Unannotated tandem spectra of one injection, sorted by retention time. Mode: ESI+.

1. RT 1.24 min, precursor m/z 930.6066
118.8359 = 4.8% | 211.9618 = 100.0% | 211.9752 = 19.3% | 211.9854 = 23.9% | 211.9948 = 25.1% | 212.0035 = 23.6% | 212.0125 = 17.1% | 212.0220 = 5.7% | 526.9870 = 4.5% | 594.9432 = 4.5%

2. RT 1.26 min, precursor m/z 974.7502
211.9394 = 5.8% | 211.9500 = 20.8% | 211.9646 = 100.0% | 211.9769 = 19.0% | 211.9873 = 22.6% | 211.9965 = 28.8% | 212.0057 = 24.9% | 212.0142 = 7.9% | 313.8092 = 4.6% | 788.3389 = 5.0%

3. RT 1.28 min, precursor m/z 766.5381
161.1712 = 7.2% | 211.9538 = 71.5% | 211.9697 = 100.0% | 211.9812 = 42.0% | 211.9919 = 47.9% | 212.0012 = 50.7% | 212.0103 = 32.7% | 212.0197 = 9.3% | 279.9014 = 7.0% | 658.2708 = 7.2%

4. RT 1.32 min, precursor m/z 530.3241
211.9447 = 9.1% | 211.9554 = 53.3% | 211.9702 = 100.0% | 211.9810 = 31.9% | 211.9908 = 28.4% | 211.9998 = 31.1% | 212.0083 = 25.3% | 212.0175 = 18.7% | 212.0377 = 5.9% | 371.4211 = 6.0%

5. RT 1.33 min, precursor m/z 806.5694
64.9681 = 7.3% | 65.0316 = 5.9% | 82.0043 = 6.0% | 120.9662 = 9.4% | 218.9429 = 100.0% | 271.8681 = 5.7% | 316.9198 = 11.9% | 707.0618 = 6.7% | 712.9334 = 8.1% | 712.9978 = 10.9%

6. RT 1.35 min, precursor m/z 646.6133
211.9355 = 4.3% | 211.9589 = 100.0% | 211.9821 = 19.5% | 211.9913 = 23.3% | 212.0002 = 23.2% | 212.0090 = 14.5% | 212.0181 = 5.4% | 296.7906 = 4.7% | 497.1621 = 4.2% | 511.4729 = 4.1%

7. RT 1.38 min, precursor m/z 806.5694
70.9794 = 4.8% | 85.8680 = 5.0% | 120.9668 = 12.1% | 218.9430 = 100.0% | 284.9585 = 5.3% | 316.9204 = 6.8% | 394.6762 = 5.3% | 504.4429 = 5.7% | 670.6121 = 5.4% | 712.6819 = 14.5%

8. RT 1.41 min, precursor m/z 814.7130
173.9723 = 5.2% | 211.9354 = 6.4% | 211.9475 = 25.8% | 211.9634 = 100.0% | 211.9760 = 25.1% | 211.9878 = 37.5% | 211.9975 = 43.4% | 212.0067 = 28.0% | 212.0167 = 8.0% | 405.3330 = 5.7%

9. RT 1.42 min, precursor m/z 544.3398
79.9447 = 4.1% | 211.8157 = 100.0% | 211.8288 = 20.2% | 525.3226 = 4.5%

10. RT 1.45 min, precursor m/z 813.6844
116.8617 = 6.7% | 190.8697 = 7.0% | 211.9414 = 12.7% | 211.9600 = 100.0% | 211.9769 = 37.5% | 211.9901 = 80.5% | 212.0008 = 89.6% | 212.0122 = 29.8% | 286.2923 = 7.5% | 390.7729 = 6.8%

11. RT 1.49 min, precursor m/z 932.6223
211.9476 = 8.9% | 211.9703 = 26.5% | 211.9774 = 21.0% | 211.9940 = 100.0% | 212.0060 = 37.6% | 356.3939 = 5.3% | 360.9024 = 5.1% | 596.6472 = 5.2% | 827.5498 = 6.0% | 897.2492 = 5.9%

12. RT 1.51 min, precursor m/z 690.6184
66.9645 = 4.0% | 189.0089 = 4.1% | 211.9452 = 6.6% | 211.9694 = 18.4% | 211.9936 = 100.0% | 234.1552 = 4.7% | 258.3047 = 4.8% | 299.7482 = 4.0% | 394.2674 = 4.7%

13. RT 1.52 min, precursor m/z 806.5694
94.9041 = 4.8% | 200.7931 = 6.6% | 211.9915 = 100.0% | 212.0043 = 56.2% | 218.9428 = 27.6% | 266.7736 = 5.2% | 296.6925 = 5.5% | 341.8780 = 5.0% | 694.0300 = 5.2%

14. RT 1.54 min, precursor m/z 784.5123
65.0086 = 5.3% | 133.0860 = 8.2% | 142.0919 = 6.0% | 142.9097 = 5.7% | 196.9611 = 100.0% | 294.9376 = 35.0% | 313.6716 = 5.5% | 413.2009 = 5.7% | 712.9229 = 25.3% | 781.4340 = 6.1%

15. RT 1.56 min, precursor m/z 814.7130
84.9019 = 11.2% | 211.7550 = 100.0% | 224.0091 = 11.4% | 316.8988 = 11.3% | 440.3934 = 11.4% | 504.0677 = 12.0% | 512.9731 = 12.3% | 587.0836 = 10.9% | 627.6309 = 12.5% | 747.9971 = 10.7%

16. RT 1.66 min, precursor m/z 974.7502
107.9188 = 6.0% | 114.8992 = 6.2% | 173.1417 = 6.0% | 211.9866 = 100.0% | 211.9995 = 53.6% | 219.0820 = 6.0% | 300.1207 = 6.3% | 404.1455 = 6.7% | 742.0495 = 6.9% | 856.8442 = 7.3%

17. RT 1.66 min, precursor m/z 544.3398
147.1723 = 4.5% | 184.0731 = 10.1% | 185.0767 = 5.3% | 211.8106 = 100.0% | 211.8236 = 51.7% | 247.3107 = 5.9% | 308.1966 = 5.3% | 323.6655 = 5.0% | 340.9413 = 5.9% | 531.1797 = 6.0%

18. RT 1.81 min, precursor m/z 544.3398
71.0279 = 4.8% | 102.8950 = 4.5% | 159.9303 = 4.8% | 166.8375 = 5.0% | 211.8061 = 44.8% | 211.8188 = 100.0% | 232.2009 = 5.1% | 242.2802 = 5.7% | 312.1954 = 5.9%

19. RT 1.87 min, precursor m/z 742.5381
155.8921 = 5.2% | 211.9900 = 100.0% | 212.0030 = 33.3% | 246.2727 = 4.9% | 262.1625 = 5.3% | 275.7818 = 5.8% | 312.2625 = 4.8% | 430.9190 = 4.7% | 556.9426 = 5.6% | 668.0477 = 5.3%

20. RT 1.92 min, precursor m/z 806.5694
134.9197 = 4.1% | 211.9811 = 17.7% | 211.9936 = 100.0% | 218.9435 = 17.7% | 254.8572 = 4.1% | 255.1571 = 4.2% | 372.3470 = 4.3% | 528.7761 = 4.0%

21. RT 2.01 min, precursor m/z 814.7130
98.0110 = 22.6% | 103.0653 = 23.5% | 211.7509 = 100.0% | 313.2442 = 25.1% | 549.6180 = 20.7%

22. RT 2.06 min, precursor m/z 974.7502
211.9809 = 45.2% | 211.9936 = 100.0% | 233.9954 = 5.2% | 318.9064 = 6.1% | 498.5288 = 5.1% | 616.0706 = 4.9% | 692.3625 = 5.0% | 834.2557 = 5.0% | 917.2402 = 5.1%

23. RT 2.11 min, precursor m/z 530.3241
211.9916 = 100.0% | 256.8529 = 4.3% | 359.2060 = 19.2%

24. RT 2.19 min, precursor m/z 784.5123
80.1094 = 5.7% | 110.8541 = 5.9% | 132.0129 = 5.9% | 211.9816 = 100.0% | 211.9946 = 67.4% | 260.2283 = 6.4% | 294.9398 = 8.2% | 384.4556 = 6.4% | 469.9868 = 6.2% | 550.4620 = 6.3%

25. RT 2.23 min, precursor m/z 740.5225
107.0664 = 5.8% | 156.0205 = 4.0% | 211.9783 = 25.5% | 211.9910 = 100.0% | 450.0789 = 4.7% | 521.3788 = 4.3% | 631.5015 = 4.4%

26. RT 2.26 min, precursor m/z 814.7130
68.0206 = 79.7% | 154.0103 = 77.3% | 234.2019 = 82.3% | 271.0897 = 81.2% | 293.1176 = 91.8% | 305.1620 = 83.0% | 354.3310 = 88.8% | 413.2905 = 100.0% | 535.6134 = 87.6% | 621.8926 = 81.5%

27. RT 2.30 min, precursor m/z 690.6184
67.8813 = 5.2% | 82.9317 = 6.4% | 208.0265 = 5.0% | 211.9806 = 100.0% | 211.9935 = 28.5% | 296.0250 = 4.6% | 317.0904 = 5.1% | 391.7916 = 4.8% | 546.4685 = 4.6% | 552.5201 = 4.8%

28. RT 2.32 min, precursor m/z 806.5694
86.8990 = 4.1% | 211.9848 = 100.0% | 211.9977 = 12.5% | 218.9432 = 14.5% | 378.8335 = 4.1% | 448.5305 = 4.4% | 460.4727 = 5.0% | 512.7797 = 5.0%

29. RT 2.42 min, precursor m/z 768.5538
211.9859 = 100.0% | 376.8484 = 23.0% | 474.8256 = 14.7%

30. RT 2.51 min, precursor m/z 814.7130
63.0140 = 84.2% | 78.1055 = 93.1% | 81.0215 = 90.6% | 98.0511 = 92.9% | 100.9387 = 85.4% | 322.7815 = 100.0% | 516.4351 = 99.8% | 658.6104 = 99.6% | 798.4497 = 95.9%

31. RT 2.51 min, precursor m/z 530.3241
155.8391 = 5.3% | 211.9618 = 4.9% | 211.9798 = 29.5% | 211.9923 = 100.0% | 291.2311 = 6.4% | 308.8344 = 4.7% | 359.2056 = 34.2% | 401.4741 = 5.7% | 485.3467 = 9.8% | 498.6892 = 4.7%

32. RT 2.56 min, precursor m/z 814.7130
68.0809 = 92.9% | 81.0734 = 96.6% | 185.1062 = 80.7% | 191.8686 = 100.0% | 237.1662 = 86.3% | 555.3417 = 86.2%

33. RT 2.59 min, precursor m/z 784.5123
211.9337 = 9.0% | 211.9576 = 32.6% | 211.9808 = 100.0% | 211.9929 = 53.7% | 271.9158 = 5.1% | 290.0149 = 5.2% | 369.8883 = 5.3% | 392.8202 = 19.7% | 529.0021 = 5.3% | 571.1182 = 6.2%

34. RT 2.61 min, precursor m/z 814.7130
58.0615 = 5.4% | 169.9478 = 5.6% | 211.9492 = 25.3% | 211.9766 = 100.0% | 211.9890 = 73.4% | 294.6851 = 6.2% | 323.3665 = 6.3% | 536.4478 = 5.9% | 536.5281 = 5.2% | 726.0991 = 6.4%

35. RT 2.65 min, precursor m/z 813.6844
60.0589 = 5.4% | 211.9473 = 10.7% | 211.9767 = 100.0% | 211.9893 = 75.0% | 521.9413 = 5.7% | 549.4573 = 6.1% | 606.6108 = 6.1% | 617.3444 = 6.0% | 723.8260 = 5.8% | 750.9174 = 5.3%

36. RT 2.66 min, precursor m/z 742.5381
93.8754 = 4.5% | 101.0465 = 4.0% | 148.8254 = 4.0% | 211.9619 = 5.6% | 211.9768 = 18.2% | 211.9884 = 100.0% | 465.3571 = 36.3% | 617.1406 = 4.1% | 621.2775 = 4.1% | 643.3701 = 4.3%

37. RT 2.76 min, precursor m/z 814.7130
71.1022 = 100.0% | 137.9214 = 90.2% | 269.0273 = 76.2% | 289.7702 = 80.7% | 466.3257 = 90.3% | 705.6074 = 91.1% | 794.7579 = 93.6% | 809.9849 = 80.6%

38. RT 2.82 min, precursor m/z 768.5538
78.0511 = 4.3% | 103.9038 = 4.2% | 184.0737 = 5.1% | 211.9803 = 100.0% | 211.9930 = 26.9% | 376.8494 = 25.0% | 392.3170 = 5.1% | 474.8273 = 17.0% | 529.4072 = 4.5% | 562.1774 = 4.6%

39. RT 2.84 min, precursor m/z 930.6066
160.0864 = 4.8% | 182.9326 = 5.3% | 211.9767 = 100.0% | 211.9893 = 28.7% | 317.3184 = 5.1% | 453.2545 = 5.0% | 498.7495 = 5.5% | 512.4542 = 5.6% | 754.4625 = 5.4% | 927.2633 = 5.2%

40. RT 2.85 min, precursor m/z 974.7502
83.9730 = 4.5% | 110.8553 = 4.1% | 127.8762 = 4.2% | 211.9728 = 27.7% | 211.9854 = 100.0% | 418.0008 = 4.7% | 673.9409 = 4.3% | 748.7166 = 4.5% | 910.6526 = 4.9% | 972.4976 = 4.4%

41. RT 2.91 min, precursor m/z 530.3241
72.0815 = 5.2% | 103.0391 = 8.5% | 211.9801 = 100.0% | 211.9927 = 21.8% | 223.7820 = 4.2% | 245.2464 = 4.9% | 291.2303 = 4.6% | 359.2057 = 18.9% | 389.2677 = 27.4% | 485.3465 = 9.3%

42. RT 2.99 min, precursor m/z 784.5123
65.8828 = 4.4% | 78.0288 = 4.4% | 211.9707 = 13.6% | 211.9830 = 100.0% | 392.8210 = 15.9% | 590.9355 = 4.3%

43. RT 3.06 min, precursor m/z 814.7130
70.9258 = 80.0% | 114.8487 = 75.3% | 118.1540 = 70.1% | 235.9889 = 100.0% | 287.7929 = 79.2% | 349.0701 = 85.9% | 366.0981 = 83.3% | 375.9022 = 80.3% | 719.7601 = 90.3%

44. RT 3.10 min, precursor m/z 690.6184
211.9688 = 12.9% | 211.9805 = 100.0% | 494.7891 = 4.0%

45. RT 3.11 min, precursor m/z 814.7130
80.9580 = 69.9% | 205.9622 = 81.1% | 255.2835 = 77.1% | 335.4166 = 88.8% | 420.0475 = 90.7% | 436.1769 = 80.6% | 760.1233 = 100.0%

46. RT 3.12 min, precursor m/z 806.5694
65.8867 = 4.5% | 98.8905 = 4.7% | 135.0050 = 4.4% | 211.9779 = 100.0% | 211.9907 = 27.7% | 218.9429 = 8.7% | 414.8036 = 4.7% | 512.7792 = 9.5% | 737.0295 = 5.2% | 760.3041 = 5.5%

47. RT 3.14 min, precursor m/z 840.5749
65.8958 = 4.5% | 123.0454 = 5.3% | 200.1696 = 4.4% | 211.9756 = 100.0% | 211.9880 = 15.9% | 258.0217 = 4.6% | 315.3494 = 4.5% | 348.6927 = 4.9% | 648.0723 = 5.1% | 667.9510 = 4.5%

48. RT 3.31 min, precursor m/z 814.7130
72.9725 = 78.4% | 95.0176 = 100.0% | 97.9648 = 83.1% | 180.1045 = 74.0% | 451.3960 = 85.5% | 489.2044 = 82.5% | 572.5576 = 94.3%

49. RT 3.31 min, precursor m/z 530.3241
192.0032 = 6.6% | 211.9827 = 100.0% | 359.2062 = 15.5% | 415.2954 = 5.5% | 459.2480 = 23.5% | 485.3458 = 11.9%

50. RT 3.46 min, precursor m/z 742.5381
65.9699 = 6.1% | 161.1292 = 4.9% | 184.0739 = 12.6% | 211.9762 = 100.0% | 211.9891 = 65.4% | 257.7621 = 5.6% | 407.4999 = 6.7% | 540.5659 = 5.9% | 674.3568 = 5.6%

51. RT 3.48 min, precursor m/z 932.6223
71.9887 = 4.6% | 145.0271 = 4.4% | 211.9351 = 8.3% | 211.9601 = 18.4% | 211.9687 = 45.3% | 211.9808 = 100.0% | 280.2473 = 4.8% | 406.8243 = 5.0% | 638.7458 = 7.9% | 728.4729 = 5.2%

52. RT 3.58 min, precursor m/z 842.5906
109.8821 = 5.6% | 136.8871 = 7.2% | 211.9188 = 7.9% | 211.9420 = 35.8% | 211.9486 = 37.0% | 211.9695 = 59.0% | 211.9814 = 100.0% | 426.0517 = 6.3% | 432.4627 = 5.9% | 712.3789 = 5.7%

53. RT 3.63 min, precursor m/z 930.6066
152.9490 = 4.8% | 187.8398 = 5.6% | 211.9328 = 31.9% | 211.9539 = 31.2% | 211.9737 = 100.0% | 211.9855 = 62.7% | 314.3916 = 5.1% | 330.1802 = 5.2% | 332.3240 = 5.8% | 389.2678 = 5.6%

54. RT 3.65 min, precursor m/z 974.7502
149.1578 = 6.6% | 199.1874 = 6.6% | 211.9283 = 19.3% | 211.9476 = 45.7% | 211.9704 = 82.4% | 211.9819 = 100.0% | 363.3869 = 7.3% | 637.2396 = 6.4% | 723.0081 = 6.1% | 913.8907 = 6.0%

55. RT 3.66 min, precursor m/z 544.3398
88.8828 = 4.9% | 104.1072 = 10.0% | 146.9816 = 8.4% | 184.0730 = 17.4% | 211.7916 = 32.9% | 211.8044 = 100.0% | 331.8704 = 4.9% | 379.0700 = 5.1% | 485.2628 = 29.0% | 544.3361 = 54.5%

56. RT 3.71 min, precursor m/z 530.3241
72.0813 = 12.5% | 119.9125 = 5.8% | 208.0154 = 5.7% | 211.9277 = 9.8% | 211.9456 = 47.7% | 211.9699 = 49.2% | 211.9815 = 100.0% | 211.9933 = 28.2% | 359.2061 = 21.3% | 485.3467 = 8.6%

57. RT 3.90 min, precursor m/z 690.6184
74.0533 = 5.5% | 107.8651 = 5.8% | 211.9239 = 27.8% | 211.9434 = 62.4% | 211.9636 = 46.8% | 211.9751 = 100.0% | 211.9862 = 45.3% | 259.1695 = 58.9% | 348.3008 = 6.8% | 580.5161 = 7.1%

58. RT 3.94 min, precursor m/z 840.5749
63.0880 = 7.0% | 211.9378 = 67.6% | 211.9567 = 39.3% | 211.9712 = 100.0% | 211.9822 = 83.2% | 211.9966 = 10.5% | 436.0691 = 6.9% | 463.9211 = 7.3% | 467.5517 = 7.2% | 824.9750 = 7.1%

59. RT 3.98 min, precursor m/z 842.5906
65.9521 = 6.5% | 106.8515 = 6.6% | 211.9204 = 8.5% | 211.9418 = 60.7% | 211.9609 = 34.3% | 211.9740 = 100.0% | 211.9851 = 58.1% | 211.9984 = 8.9% | 278.3262 = 6.5% | 585.8597 = 7.7%

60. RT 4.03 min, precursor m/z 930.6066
184.0709 = 5.8% | 211.9217 = 7.6% | 211.9442 = 56.5% | 211.9644 = 35.4% | 211.9760 = 100.0% | 211.9875 = 44.0% | 212.0028 = 6.3% | 228.9811 = 5.9% | 460.6796 = 5.9% | 808.2941 = 6.1%

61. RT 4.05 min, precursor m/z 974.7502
83.9866 = 5.9% | 211.9183 = 8.4% | 211.9376 = 65.2% | 211.9574 = 37.4% | 211.9717 = 100.0% | 211.9827 = 63.8% | 248.9779 = 6.2% | 303.3456 = 6.4% | 344.2469 = 6.4% | 484.7812 = 7.6%

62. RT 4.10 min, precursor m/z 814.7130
88.8846 = 90.6% | 120.0527 = 100.0% | 176.0881 = 91.2% | 178.8654 = 87.2% | 222.7842 = 89.4% | 288.9150 = 84.6% | 577.5479 = 87.8% | 589.7408 = 95.7%

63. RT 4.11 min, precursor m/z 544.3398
86.0970 = 4.6% | 103.0874 = 4.0% | 104.1073 = 100.0% | 211.7889 = 27.3% | 211.8015 = 87.2% | 485.2639 = 77.2% | 544.3366 = 75.7%

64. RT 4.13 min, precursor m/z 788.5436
72.0636 = 5.8% | 125.9140 = 6.1% | 211.9344 = 46.4% | 211.9543 = 42.4% | 211.9715 = 100.0% | 211.9828 = 73.1% | 234.2651 = 6.0% | 464.4304 = 5.8% | 605.2556 = 6.2% | 625.0230 = 5.9%

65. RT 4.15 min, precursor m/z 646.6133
59.9721 = 4.7% | 65.9469 = 5.3% | 184.0732 = 97.0% | 211.9345 = 21.9% | 211.9582 = 20.8% | 211.9656 = 31.9% | 211.9758 = 100.0% | 218.0448 = 5.4% | 341.3045 = 4.9% | 545.2850 = 5.3%

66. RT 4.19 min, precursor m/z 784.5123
77.9764 = 4.9% | 157.0448 = 4.6% | 211.9686 = 45.8% | 211.9813 = 100.0% | 220.0024 = 4.9% | 392.8211 = 60.6% | 535.3799 = 5.8% | 536.8418 = 5.0%

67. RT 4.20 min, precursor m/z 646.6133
184.0734 = 100.0% | 292.7822 = 4.0%

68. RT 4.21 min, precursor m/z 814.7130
68.8832 = 4.6% | 103.8972 = 4.5% | 185.9790 = 4.5% | 211.9710 = 100.0% | 211.9840 = 29.3% | 221.7843 = 4.4% | 275.0114 = 4.4% | 275.1143 = 4.9% | 423.0329 = 4.6% | 493.1067 = 4.5%

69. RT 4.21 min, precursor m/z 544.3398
104.1073 = 51.6% | 211.7979 = 100.0% | 485.2632 = 40.8% | 544.3367 = 38.8%

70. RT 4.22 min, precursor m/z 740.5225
108.8986 = 4.4% | 121.9503 = 4.4% | 122.8415 = 4.5% | 211.9796 = 100.0% | 481.0737 = 4.5% | 500.9138 = 4.1%

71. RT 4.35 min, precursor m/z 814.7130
62.9761 = 78.8% | 66.9663 = 84.7% | 178.1340 = 78.6% | 249.8222 = 85.4% | 319.8239 = 84.5% | 384.4098 = 100.0% | 394.7138 = 78.7% | 518.7930 = 84.1% | 563.1094 = 94.5% | 798.0214 = 97.8%

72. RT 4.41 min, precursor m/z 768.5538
63.9442 = 5.7% | 204.8863 = 5.4% | 211.9725 = 100.0% | 211.9854 = 46.3% | 335.1074 = 5.9% | 376.8480 = 61.2% | 394.8571 = 11.7% | 397.4787 = 5.6% | 474.8268 = 46.1% | 478.0200 = 5.3%

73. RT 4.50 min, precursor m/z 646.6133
184.0733 = 100.0%

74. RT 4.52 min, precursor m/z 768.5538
65.0736 = 5.8% | 93.0141 = 6.9% | 105.1409 = 6.9% | 111.8741 = 6.1% | 259.7323 = 5.9% | 376.8482 = 100.0% | 394.8598 = 31.4% | 474.8267 = 44.2% | 528.8765 = 6.2% | 712.8926 = 15.0%

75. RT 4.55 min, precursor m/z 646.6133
78.0039 = 4.2% | 155.1131 = 4.0% | 184.0732 = 100.0% | 211.9651 = 34.4% | 211.9781 = 80.0% | 232.9835 = 4.2% | 366.0402 = 4.4% | 551.7834 = 4.0%

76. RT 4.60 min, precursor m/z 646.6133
134.1759 = 5.2% | 184.0733 = 100.0% | 278.7990 = 4.9% | 303.9261 = 5.4% | 400.1462 = 5.7%

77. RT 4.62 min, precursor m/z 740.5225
70.9964 = 4.4% | 211.9664 = 43.7% | 211.9790 = 100.0% | 232.2005 = 4.8% | 388.7254 = 4.9% | 508.4227 = 6.3% | 686.9429 = 5.8%

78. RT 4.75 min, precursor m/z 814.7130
74.0443 = 92.0% | 77.0173 = 73.0% | 108.0506 = 68.4% | 144.1186 = 83.8% | 164.8699 = 86.4% | 173.8444 = 70.6% | 273.9617 = 100.0% | 336.0579 = 87.3% | 549.5616 = 79.6%

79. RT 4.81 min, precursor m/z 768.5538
211.9643 = 20.8% | 211.9769 = 100.0% | 252.1008 = 4.2% | 376.8485 = 58.3% | 391.3806 = 4.0% | 394.8592 = 15.1% | 474.8259 = 37.4%

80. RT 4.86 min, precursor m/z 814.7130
67.9006 = 79.1% | 67.9256 = 66.3% | 109.1203 = 60.7% | 118.0753 = 63.6% | 123.8873 = 62.4% | 176.0247 = 69.9% | 197.2280 = 78.3% | 350.0012 = 63.1% | 364.2507 = 62.5% | 458.1824 = 100.0%

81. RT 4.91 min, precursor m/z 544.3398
70.8926 = 5.6% | 70.9011 = 6.1% | 70.9523 = 4.5% | 104.1072 = 5.2% | 211.7896 = 100.0% | 211.8025 = 35.1% | 283.0425 = 4.6%

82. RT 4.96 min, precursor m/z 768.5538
58.0173 = 5.4% | 83.0862 = 5.0% | 376.8482 = 100.0% | 394.8593 = 7.6% | 455.9427 = 6.3% | 474.8246 = 65.8% | 500.9734 = 6.4% | 514.7614 = 5.8% | 549.8183 = 5.7% | 712.9828 = 23.9%

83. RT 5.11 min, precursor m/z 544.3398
73.9898 = 5.8% | 110.8639 = 6.2% | 177.8009 = 5.8% | 211.7891 = 100.0% | 211.8020 = 63.0% | 266.8352 = 5.4% | 317.7972 = 5.6% | 415.7511 = 6.3% | 424.3862 = 5.4% | 541.9321 = 5.9%

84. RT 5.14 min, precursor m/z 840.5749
78.0029 = 6.2% | 210.9630 = 6.2% | 211.1421 = 6.2% | 211.9669 = 100.0% | 211.9799 = 72.0% | 355.9288 = 6.7% | 431.1302 = 6.4% | 444.0218 = 6.1% | 546.7849 = 12.2% | 644.7604 = 7.3%

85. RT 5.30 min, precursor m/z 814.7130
135.0680 = 80.4% | 173.0410 = 76.6% | 372.2271 = 90.7% | 440.2044 = 72.0% | 443.2749 = 78.5% | 710.6275 = 100.0%

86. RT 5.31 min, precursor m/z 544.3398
67.9632 = 4.4% | 211.7902 = 100.0% | 446.2631 = 18.2%

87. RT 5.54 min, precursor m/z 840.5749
110.0719 = 5.6% | 121.9601 = 6.4% | 211.9630 = 62.5% | 211.9759 = 100.0% | 241.1144 = 6.1% | 391.4385 = 5.8% | 507.8621 = 5.4% | 546.7853 = 33.7% | 624.9152 = 6.0%

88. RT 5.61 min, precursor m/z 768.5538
56.9297 = 4.9% | 141.8359 = 4.8% | 211.9683 = 100.0% | 211.9810 = 17.0% | 352.1652 = 4.5% | 376.8487 = 55.3% | 394.8600 = 9.0% | 474.8253 = 47.4% | 592.9310 = 4.8% | 668.1956 = 4.6%

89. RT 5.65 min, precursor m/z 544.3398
88.9507 = 4.4% | 211.7838 = 16.4% | 211.7964 = 100.0%

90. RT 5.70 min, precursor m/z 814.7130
73.9996 = 80.5% | 137.0342 = 75.4% | 143.8396 = 83.8% | 159.9269 = 76.1% | 326.7541 = 92.3% | 368.9071 = 88.6% | 526.7939 = 97.7% | 527.1268 = 92.1% | 700.6411 = 100.0%

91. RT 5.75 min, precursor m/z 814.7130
73.9644 = 74.0% | 74.0334 = 88.1% | 103.1420 = 79.6% | 108.0705 = 81.8% | 144.0577 = 86.3% | 209.0484 = 82.4% | 251.3118 = 86.3% | 396.1885 = 96.4% | 753.2455 = 100.0%

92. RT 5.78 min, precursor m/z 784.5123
63.0722 = 4.8% | 211.9681 = 100.0% | 211.9812 = 13.9% | 229.9353 = 4.2% | 259.9629 = 4.9% | 392.8206 = 41.8% | 420.3018 = 5.0% | 725.3624 = 4.3%

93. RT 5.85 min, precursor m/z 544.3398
199.1124 = 4.1% | 211.7888 = 100.0% | 211.8019 = 19.4% | 306.8083 = 4.1% | 372.7041 = 4.9% | 531.0620 = 4.6%

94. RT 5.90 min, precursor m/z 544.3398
211.7920 = 100.0%

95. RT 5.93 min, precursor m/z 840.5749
211.9664 = 100.0% | 211.9793 = 29.0% | 445.9272 = 4.5% | 516.0645 = 5.5% | 528.7774 = 5.6% | 546.7875 = 25.5% | 644.7631 = 6.0% | 699.1238 = 4.4% | 708.7776 = 5.1% | 798.7191 = 4.8%

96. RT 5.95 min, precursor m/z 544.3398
211.9429 = 4.4% | 211.9730 = 100.0% | 226.0528 = 4.6% | 408.3261 = 5.4%

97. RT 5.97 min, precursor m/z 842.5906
103.8860 = 4.5% | 184.0733 = 16.7% | 211.9253 = 5.3% | 211.9604 = 21.9% | 211.9706 = 100.0% | 281.2140 = 4.3% | 334.0890 = 4.2% | 354.8698 = 4.1% | 392.6661 = 4.4% | 798.8965 = 4.5%

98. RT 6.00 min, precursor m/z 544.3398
211.7824 = 20.0% | 211.7949 = 100.0%

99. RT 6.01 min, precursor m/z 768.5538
211.9309 = 21.9% | 211.9554 = 24.3% | 211.9627 = 40.9% | 211.9745 = 100.0% | 212.0125 = 4.9% | 376.8486 = 46.6% | 394.8590 = 9.1% | 474.8242 = 31.7% | 567.5254 = 5.0% | 657.5129 = 4.9%

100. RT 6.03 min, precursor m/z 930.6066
158.8017 = 4.3% | 184.0734 = 39.4% | 211.9319 = 6.1% | 211.9425 = 8.7% | 211.9446 = 10.6% | 211.9659 = 100.0% | 211.9780 = 42.7% | 220.2248 = 4.8% | 247.2679 = 4.3% | 272.0563 = 4.4%

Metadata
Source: Saccharomyces cerevisiae
Instrument: Q Exactive
Method: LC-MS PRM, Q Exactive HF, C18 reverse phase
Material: yeast lipid extract spiked with target lipid standards
Project: MetaboLights MTBLS1376 - GNPS LipidCreator workbench to probe the lipidomic landscape - Targeted lipidomics analysis of S. cerevisiae to determine true and false identification
